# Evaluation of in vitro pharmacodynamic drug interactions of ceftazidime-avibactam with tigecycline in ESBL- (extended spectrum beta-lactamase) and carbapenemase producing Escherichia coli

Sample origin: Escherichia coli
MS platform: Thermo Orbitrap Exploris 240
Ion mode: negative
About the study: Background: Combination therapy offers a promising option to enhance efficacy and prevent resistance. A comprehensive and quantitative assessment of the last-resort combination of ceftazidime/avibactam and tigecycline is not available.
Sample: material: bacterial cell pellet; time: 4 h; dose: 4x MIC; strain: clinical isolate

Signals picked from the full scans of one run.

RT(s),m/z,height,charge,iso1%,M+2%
47,760.521,3.4e5,-,-,-
47,303.182,3.0e5,-,-,-
47,345.229,3.0e5,-,-,-
47,369.302,2.7e5,-,-,-
47,275.202,2.3e5,-,-,-
48,199.017,2.0e6,-,-,-
48,277.185,1.1e6,-,-,-
48,255.180,8.4e5,-,-,-
48,325.275,6.4e5,-,-,-
48,512.477,5.3e5,-,-,-
48,323.169,4.1e5,-,-,-
48,327.255,3.2e5,-,-,-
48,367.213,2.4e5,-,-,-
49,225.186,2.2e6,1,21,-
49,79.944,1.3e6,-,-,-
49,201.014,6.7e5,-,-,-
49,307.159,4.7e5,-,-,-
49,149.061,4.3e5,-,-,-
49,301.166,4.2e5,-,-,-
49,313.275,3.8e5,-,-,-
49,341.270,2.6e5,-,-,-
49,325.239,2.1e5,-,-,-
49,717.471,1.3e6,1,38,-
49,295.228,8.2e5,1,19,-
49,283.228,7.9e5,1,24,-
49,211.171,7.8e5,-,-,-
49,759.518,6.3e5,-,-,-
49,80.055,4.2e5,-,-,-
49,283.155,3.6e5,-,-,-
49,361.187,3.3e5,-,-,-
49,309.153,3.0e5,-,-,-
49,83.170,2.9e5,-,-,-
49,347.208,2.7e5,-,-,-
49,352.214,2.2e5,-,-,-
49,333.229,1.9e5,-,-,-
49,315.145,1.8e5,-,-,-
49,217.181,1.7e5,-,-,-
50,691.455,1.9e6,1,47,-
50,761.533,5.2e5,1,66,-
50,705.471,5.1e5,-,-,-
50,99.045,4.9e5,-,-,-
50,285.244,4.6e5,-,-,-
50,665.440,4.0e5,-,-,-
50,82.834,3.6e5,-,-,-
50,261.150,3.5e5,-,-,-
50,375.203,3.2e5,-,-,-
50,287.187,2.7e5,-,-,-
50,321.192,2.6e5,-,-,-
50,273.207,2.2e5,-,-,-
50,315.182,1.8e5,-,-,-
51,271.228,2.0e6,1,12,-
51,255.197,1.8e6,1,15,-
51,299.259,1.4e6,1,24,-
51,83.058,7.5e5,-,-,-
51,247.192,3.4e5,-,-,-
51,97.066,3.3e5,-,-,-
51,223.134,3.3e5,-,-,-
51,771.517,3.2e5,-,-,-
51,267.197,3.2e5,-,-,-
51,325.166,3.0e5,-,-,-
51,169.087,2.9e5,-,-,-
51,85.949,2.6e5,-,-,-
51,333.192,2.4e5,-,-,-
51,137.061,2.4e5,-,-,-
51,87.009,2.3e5,-,-,-
51,275.165,2.1e5,-,-,-
51,347.172,2.0e5,-,-,-
51,257.176,2.0e5,-,-,-
51,273.135,1.6e5,-,-,-
51,195.139,1.8e6,1,14,-
51,155.072,1.3e6,1,8,-
51,362.292,1.2e6,1,21,-
51,277.145,1.1e6,-,-,-
51,113.061,1.1e6,-,-,-
51,311.187,9.7e5,1,20,-
51,257.140,6.9e5,-,-,-
51,305.161,6.6e5,-,-,-
51,241.181,6.4e5,-,-,-
51,241.108,6.3e5,-,-,-
51,257.212,5.5e5,-,-,-
51,321.156,4.8e5,-,-,-
51,253.181,4.8e5,-,-,-
51,363.203,4.4e5,-,-,-
51,313.239,4.3e5,-,-,-
51,311.223,4.0e5,-,-,-
51,279.160,4.0e5,-,-,-
51,283.192,3.8e5,-,-,-
51,379.198,3.8e5,-,-,-
51,224.166,3.7e5,-,-,-
51,285.134,3.6e5,-,-,-
51,383.256,3.3e5,-,-,-
51,317.161,3.3e5,-,-,-
51,195.103,2.7e5,-,-,-
51,245.140,2.3e5,-,-,-
51,263.165,2.2e5,-,-,-
51,251.129,2.2e5,-,-,-
51,707.487,2.1e5,-,-,-
51,305.197,2.0e5,-,-,-
51,259.192,1.8e5,-,-,-
51,317.212,1.7e5,-,-,-
51,233.176,1.6e5,-,-,-
51,291.145,1.5e5,-,-,-
52,236.106,2.2e6,-,-,-
52,221.155,1.4e6,1,11,-
52,183.139,7.8e5,-,-,-
52,269.140,7.7e5,1,25,-
52,243.197,5.8e5,-,-,-
52,229.181,4.6e5,-,-,-
52,241.145,4.6e5,-,-,-
52,255.124,2.7e5,-,-,-
52,275.150,2.5e5,-,-,-
52,333.156,2.5e5,-,-,-
52,243.124,2.4e5,-,-,-
52,207.139,2.1e5,-,-,-
52,329.234,1.7e5,-,-,-
52,281.176,1.7e5,-,-,-
52,285.207,1.7e5,-,-,-
52,251.165,1.4e5,-,-,-
52,231.160,1.4e5,-,-,-
52,265.181,1.1e5,-,-,-
52,259.119,1.0e5,-,-,-
53,348.276,8.4e5,-,-,-
53,329.153,6.3e5,-,-,-
53,227.166,6.2e5,-,-,-
53,169.124,5.8e5,-,-,-
53,76.500,4.6e5,-,-,-
53,744.544,4.1e5,1,37,-
53,215.165,4.1e5,-,-,-
53,297.171,3.5e5,-,-,-
53,220.146,2.9e5,-,-,-
53,229.145,2.7e5,-,-,-
53,201.150,2.6e5,-,-,-
53,269.176,1.9e5,-,-,-
53,251.060,1.6e5,-,-,-
53,343.213,1.6e5,-,-,-
53,183.103,1.6e5,-,-,-
53,266.075,1.5e5,-,-,-
53,211.098,1.3e5,-,-,-
53,343.177,1.0e5,-,-,-
53,483.273,1.8e6,1,19,-
53,143.108,1.0e6,-,-,-
53,209.155,9.9e5,1,19,-
53,213.150,9.0e5,-,-,-
53,177.092,6.1e5,1,13,-
53,155.108,4.3e5,-,-,-
53,129.092,3.6e5,-,-,-
53,434.761,3.3e5,2,45,-
53,185.119,2.8e5,-,-,-
53,250.117,2.2e5,-,-,-
53,201.113,2.1e5,-,-,-
53,390.181,1.7e5,-,-,-
53,433.752,1.4e5,-,-,-
53,632.430,1.3e5,-,-,-
53,261.125,1.0e5,-,-,-
53,122.898,7.6e4,-,-,-
54,686.476,2.0e6,1,38,-
54,634.445,3.7e5,-,-,-
54,420.745,3.5e5,1,41,-
54,700.492,3.1e5,-,-,-
54,277.123,3.1e5,-,-,-
54,79.614,2.1e5,-,-,-
54,165.023,1.9e5,-,-,-
54,259.109,1.9e5,-,-,-
54,169.098,1.3e5,-,-,-
54,340.119,1.1e5,-,-,-
54,845.514,1.0e5,-,-,-
54,704.487,1.0e5,-,-,-
54,271.167,1.0e5,-,-,-
54,355.110,8.6e4,-,-,-
54,702.508,1.9e6,1,45,12
54,660.461,1.3e6,1,40,-
54,76.500,8.5e5,-,-,-
54,728.523,5.9e5,1,46,-
54,201.026,5.3e5,-,-,-
54,79.391,3.7e5,-,-,-
54,674.476,3.2e5,-,-,-
54,313.100,3.1e5,-,-,-
54,76.611,2.6e5,-,-,-
54,730.539,1.4e5,-,-,-
54,870.525,1.4e5,-,-,-
54,136.863,1.4e5,-,-,-
54,133.014,1.1e5,-,-,-
55,691.511,3.4e5,-,-,-
55,191.020,3.3e5,-,-,-
55,217.003,1.6e5,-,-,-
55,306.077,1.6e5,-,-,-
55,79.502,1.2e5,-,-,-
55,82.505,1.1e5,-,-,-
55,79.726,9.3e4,-,-,-
55,599.529,8.3e4,-,-,-
55,843.498,7.9e4,-,-,-
55,772.520,7.3e4,-,-,-
56,676.492,1.3e5,1,34,-
56,102.056,1.1e5,-,-,-
57,179.038,2.7e5,-,-,-
57,121.030,1.5e5,-,-,-
57,127.001,9.3e4,-,-,-
57,641.090,7.7e4,-,-,-
58,61.988,1.5e6,-,-,-
58,141.017,1.1e6,-,-,-
